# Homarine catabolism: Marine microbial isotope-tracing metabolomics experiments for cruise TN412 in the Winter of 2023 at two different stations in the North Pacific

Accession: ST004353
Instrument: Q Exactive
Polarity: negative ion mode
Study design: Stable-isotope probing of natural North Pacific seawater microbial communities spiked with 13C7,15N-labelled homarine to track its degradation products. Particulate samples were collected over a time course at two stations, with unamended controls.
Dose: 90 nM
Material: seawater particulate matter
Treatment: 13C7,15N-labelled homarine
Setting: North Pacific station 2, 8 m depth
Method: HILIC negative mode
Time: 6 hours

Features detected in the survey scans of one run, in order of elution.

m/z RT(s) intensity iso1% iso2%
61.036 1138 7.9e4 - -
194.905 1140 5.5e4 - -
242.105 1141 5.0e4 - -
108.032 1141 4.6e4 - -
201.089 1141 4.2e4 - -
96.032 1142 4.6e4 - -
260.874 1142 4.4e4 - -
135.038 1143 4.9e4 - -
78.958 1144 1.7e5 - -
192.077 1144 4.9e4 - -
167.927 1144 4.6e4 - -
164.057 1144 4.5e4 - -
138.931 1145 1.9e5 - -
122.054 1145 4.4e4 - -
61.027 1146 7.4e4 - -
300.854 1146 6.8e4 - -
260.861 1146 6.3e4 - -
127.014 1148 5.3e4 - -
213.074 1149 1.6e5 - -
188.954 1149 5.3e4 - -
212.236 1149 4.2e4 - -
61.017 1150 3.1e5 - -
215.009 1150 5.6e4 - -
241.084 1150 4.8e4 - -
214.080 1150 1.1e5 - -
158.054 1152 4.4e4 - -
218.105 1152 4.2e4 - -
207.953 1153 4.6e4 - -
220.944 1154 4.3e4 - -
141.066 1155 5.7e4 - -
153.030 1155 5.5e4 - -
274.909 1156 4.1e4 - -
96.959 1158 2.7e5 - -
96.044 1160 6.9e4 - -
213.074 1161 1.6e5 - -
215.009 1161 5.7e4 - -
188.954 1161 4.7e4 - -
134.981 1162 1.9e5 - -
61.006 1162 6.8e4 - -
99.925 1163 4.6e4 - -
76.987 1166 4.4e5 - -
214.081 1166 1.5e5 - -
71.013 1166 4.5e4 - -
220.084 1166 4.4e4 - -
139.014 1166 4.3e4 - -
61.001 1167 1.5e5 - -
174.974 1167 5.0e4 - -
241.084 1169 5.5e4 - -
206.068 1169 4.3e4 - -
178.073 1170 4.4e4 - -
219.088 1172 5.7e4 - -
220.084 1172 5.6e4 - -
61.002 1173 1.0e5 - -
173.104 1173 8.6e4 - -
226.073 1174 4.5e4 - -
61.027 1175 6.8e4 - -
71.013 1175 4.9e4 - -
156.041 1175 4.4e4 - -
138.066 1175 2.5e5 - -
114.019 1175 1.6e5 - -
123.030 1175 6.8e4 - -
218.104 1175 4.3e4 - -
190.062 1176 6.6e4 - -
168.041 1176 5.3e4 - -
123.038 1176 4.1e4 - -
199.073 1177 6.3e4 - -
160.070 1177 5.0e4 - -
123.067 1177 4.8e4 - -
249.970 1178 4.6e4 - -
188.094 1179 5.4e4 - -
99.055 1179 4.3e4 - -
120.019 1180 1.3e5 - -
242.105 1180 5.6e4 - -
167.057 1180 5.3e4 - -
131.043 1180 5.2e4 - -
118.004 1180 5.1e4 - -
178.073 1180 4.9e4 - -
66.017 1180 4.6e4 - -
109.003 1180 4.5e4 - -
192.077 1180 4.4e4 - -
108.032 1180 4.2e4 - -
69.016 1181 5.3e4 - -
138.019 1181 5.0e4 - -
174.940 1182 5.3e4 - -
169.098 1182 4.3e4 - -
215.068 1182 4.2e4 - -
165.041 1184 5.7e4 - -
122.071 1185 8.8e4 - -
178.915 1185 5.2e4 - -
207.088 1185 5.0e4 - -
237.089 1185 4.8e4 - -
122.054 1185 4.5e4 - -
155.045 1185 4.4e4 - -
163.051 1185 4.3e4 - -
214.081 1186 1.4e5 - -
211.912 1186 6.4e4 - -
217.073 1186 6.1e4 - -
85.003 1186 4.5e4 - -
212.236 1186 4.3e4 - -
102.055 1188 5.1e4 - -
